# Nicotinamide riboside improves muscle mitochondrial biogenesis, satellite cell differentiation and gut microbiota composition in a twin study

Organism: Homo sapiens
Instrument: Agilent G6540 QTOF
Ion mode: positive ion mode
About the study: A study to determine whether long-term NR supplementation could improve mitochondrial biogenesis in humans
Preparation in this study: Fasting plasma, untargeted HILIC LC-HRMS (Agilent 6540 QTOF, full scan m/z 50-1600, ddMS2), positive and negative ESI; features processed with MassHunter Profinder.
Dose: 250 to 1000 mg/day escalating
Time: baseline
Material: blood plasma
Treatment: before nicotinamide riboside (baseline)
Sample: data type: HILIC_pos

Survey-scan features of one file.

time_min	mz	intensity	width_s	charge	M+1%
11.36	313.327	4.9e2	15	-	-
11.36	121.087	4.1e2	6	-	-
11.37	378.325	7.9e2	26	-	-
11.37	72.044	6.9e2	5	-	-
11.37	297.242	5.6e2	13	-	-
11.37	300.289	4.1e2	15	-	-
11.37	419.316	3.8e2	4	-	-
11.38	251.185	7.3e2	11	-	-
11.38	243.135	6.8e2	14	-	-
11.38	234.098	6.4e2	11	-	-
11.38	294.249	5.7e2	6	-	-
11.38	124.039	5.5e2	13	-	-
11.38	209.166	5.4e2	6	-	-
11.38	288.252	5.2e2	16	-	-
11.38	244.263	4.5e2	16	-	-
11.38	711.206	4.0e2	16	-	-
11.39	178.159	7.3e2	9	-	-
11.40	289.293	7.0e2	26	-	-
11.40	528.410	3.9e2	8	-	-
11.41	280.237	5.0e2	5	-	-
11.41	716.542	3.9e2	7	-	-
11.42	366.373	1.1e3	56	-	-
11.42	211.167	4.7e2	4	-	-
11.43	142.122	6.7e2	5	-	-
11.43	114.054	6.2e2	5	-	-
11.43	174.126	5.2e2	10	-	-
11.43	437.374	4.5e2	11	-	-
11.44	193.143	7.0e2	19	-	-
11.44	228.159	4.8e2	4	-	-
11.45	538.537	7.8e2	25	-	-
11.45	279.159	6.2e2	12	-	-
11.45	223.987	5.9e2	4	-	-
11.45	356.076	4.7e2	21	-	-
11.45	508.545	4.3e2	8	-	-
11.47	290.284	6.5e2	9	-	-
11.47	218.078	5.2e2	6	-	-
11.47	454.370	5.1e2	6	-	-
11.48	150.077	6.3e2	4	-	-
11.48	462.317	5.1e2	4	-	-
11.48	242.151	4.5e2	4	-	-
11.49	139.050	9.9e2	44	-	-
11.49	213.196	7.3e2	8	-	-
11.49	112.040	7.3e2	24	-	-
11.49	245.196	6.6e2	17	-	-
11.49	224.129	6.3e2	34	-	-
11.49	256.229	5.5e2	9	-	-
11.49	147.056	4.7e2	21	-	-
11.50	169.086	6.5e2	13	-	-
11.50	111.055	6.4e2	5	-	-
11.50	240.197	4.7e2	21	-	-
11.50	421.354	4.6e2	16	-	-
11.50	211.141	4.0e2	5	-	-
11.50	300.226	3.8e2	6	-	-
11.51	213.142	8.0e2	21	-	-
11.51	256.174	6.5e2	29	-	-
11.51	226.123	5.9e2	13	-	-
11.51	138.102	5.7e2	18	-	-
11.51	256.260	4.9e2	7	-	-
11.51	629.501	4.8e2	27	-	-
11.51	356.317	4.0e2	12	-	-
11.52	343.296	5.4e2	31	-	-
11.52	456.352	4.7e2	5	-	-
11.52	258.204	4.5e2	5	-	-
11.52	311.181	4.1e2	8	-	-
11.53	422.347	5.7e2	15	-	-
11.53	421.352	3.9e2	12	-	-
11.54	257.222	8.8e2	9	-	-
11.54	176.144	7.1e2	4	-	-
11.54	147.984	6.9e2	7	-	-
11.54	214.180	6.8e2	7	-	-
11.54	230.175	6.4e2	6	-	-
11.54	251.184	6.0e2	23	-	-
11.54	440.385	5.3e2	5	-	-
11.54	306.280	4.3e2	4	-	-
11.54	162.065	4.3e2	5	-	-
11.55	351.331	8.1e2	7	-	-
11.55	153.138	6.7e2	10	-	-
11.55	251.155	5.2e2	25	-	-
11.55	364.306	4.8e2	7	-	-
11.55	283.283	4.8e2	12	-	-
11.55	294.252	3.9e2	4	-	-
11.56	131.082	5.3e2	5	-	-
11.56	123.055	4.8e2	6	-	-
11.56	152.100	4.6e2	2	-	-
11.57	601.471	6.6e2	10	-	-
11.57	251.127	4.7e2	9	-	-
11.57	452.355	4.0e2	6	-	-
11.57	110.059	3.9e2	10	-	-
11.58	208.169	5.7e2	7	-	-
11.58	542.429	4.4e2	16	-	-
11.58	133.083	4.4e2	4	-	-
11.58	367.378	4.0e2	7	-	-
11.58	298.047	3.9e2	4	-	-
11.59	665.459	6.7e2	12	-	-
11.59	167.115	4.1e2	4	-	-
11.59	394.316	3.9e2	7	-	-
11.60	676.674	4.4e2	4	-	-
11.61	363.310	1.2e3	24	-	-
11.61	147.983	7.7e2	13	-	-
11.61	283.176	5.1e2	12	-	-
11.61	199.181	5.0e2	4	-	-
11.61	214.254	3.9e2	6	-	-
11.61	453.345	3.8e2	12	-	-
11.62	258.207	5.6e2	7	-	-
11.62	392.289	5.4e2	12	-	-
11.62	369.348	4.8e2	14	-	-
11.62	300.198	4.3e2	4	-	-
11.63	645.494	4.0e2	20	-	-
11.64	710.206	9.3e2	6	1	65
11.64	193.142	7.4e2	10	-	-
11.64	256.226	5.9e2	6	-	-
11.64	836.033	4.6e2	10	-	-
11.64	208.133	4.4e2	11	-	-
11.65	256.177	6.0e2	7	-	-
11.65	258.221	5.5e2	7	-	-
11.65	228.230	5.1e2	29	-	-
11.65	226.124	4.2e2	6	-	-
11.66	394.165	1.0e3	15	-	-
11.66	245.193	6.9e2	21	-	-
11.66	440.378	4.8e2	6	-	-
11.66	372.345	4.8e2	6	-	-
11.66	163.131	4.2e2	6	-	-
11.66	116.070	3.9e2	7	-	-
11.67	152.117	8.0e2	9	-	-
11.67	234.222	7.4e2	6	-	-
11.67	498.400	5.6e2	30	-	-
11.67	528.431	4.8e2	10	-	-
11.67	153.103	4.8e2	5	-	-
11.67	288.253	4.7e2	9	-	-
11.68	126.109	7.4e2	6	-	-
11.68	214.179	7.3e2	7	-	-
11.68	462.318	7.0e2	9	-	-
11.68	294.251	5.5e2	6	-	-
11.68	131.082	4.4e2	7	-	-
11.68	123.056	4.4e2	6	-	-
11.68	255.207	4.2e2	5	-	-
11.69	337.326	1.2e3	7	-	-
11.69	484.407	5.6e2	7	-	-
11.69	422.345	5.3e2	6	-	-
11.69	395.169	4.2e2	12	-	-
11.69	419.316	4.0e2	3	-	-
11.69	318.026	4.0e2	4	-	-
11.70	364.305	8.8e2	4	-	-
11.70	354.336	6.0e2	14	-	-
11.70	167.118	5.1e2	12	-	-
11.70	732.544	5.0e2	15	-	-
11.70	716.550	5.0e2	27	-	-
11.70	229.119	4.0e2	11	-	-
11.71	211.169	5.9e2	4	-	-
11.71	185.165	5.5e2	5	-	-
11.72	572.456	5.3e2	10	-	-
11.72	453.346	5.1e2	17	-	-
11.72	161.071	5.0e2	7	-	-
11.72	165.112	4.7e2	5	-	-
11.72	153.099	4.3e2	9	-	-
11.72	298.046	3.9e2	8	-	-
11.73	172.131	5.9e2	5	-	-
11.73	251.188	4.1e2	9	-	-
11.74	283.281	6.7e2	7	-	-
11.74	703.540	4.3e2	17	-	-
11.75	127.086	5.0e2	9	-	-
11.75	528.435	4.9e2	4	-	-
11.75	184.142	3.9e2	6	-	-
11.76	313.329	5.1e2	19	-	-
11.77	334.308	7.5e2	11	-	-
11.77	178.123	5.3e2	8	-	-
11.78	422.350	6.5e2	2	-	-
11.78	290.285	5.8e2	26	-	-
11.78	280.238	4.8e2	7	-	-
11.78	629.503	3.9e2	7	-	-
11.79	168.123	8.8e2	34	-	-
11.79	111.056	6.5e2	5	-	-
11.79	200.165	6.2e2	49	-	-
11.79	223.217	5.3e2	10	-	-
11.79	547.403	4.6e2	6	-	-
11.79	223.988	4.2e2	6	-	-
11.80	277.202	6.0e2	6	-	-
11.80	252.205	5.9e2	2	-	-
11.80	396.358	4.7e2	23	-	-
11.80	185.164	4.5e2	6	-	-
11.81	199.129	1.2e3	16	-	-
11.81	157.134	7.0e2	25	-	-
11.81	410.348	5.5e2	32	-	-
11.82	352.319	6.2e2	22	-	-
11.82	224.127	4.8e2	4	-	-
11.82	746.556	4.3e2	10	-	-
11.82	198.185	4.1e2	9	-	-
11.82	310.204	3.9e2	3	-	-
11.83	289.293	7.1e2	9	-	-
11.83	150.076	6.4e2	10	-	-
11.83	107.070	4.9e2	7	-	-
11.84	272.257	4.0e2	10	-	-
11.85	178.158	8.0e2	13	-	-
11.85	138.102	5.5e2	12	-	-
11.85	279.279	5.0e2	6	-	-
11.85	225.197	4.6e2	5	-	-
11.85	708.509	4.4e2	17	-	-
11.86	213.197	7.7e2	5	-	-
11.86	183.103	6.0e2	7	-	-
11.86	676.677	4.9e2	31	-	-
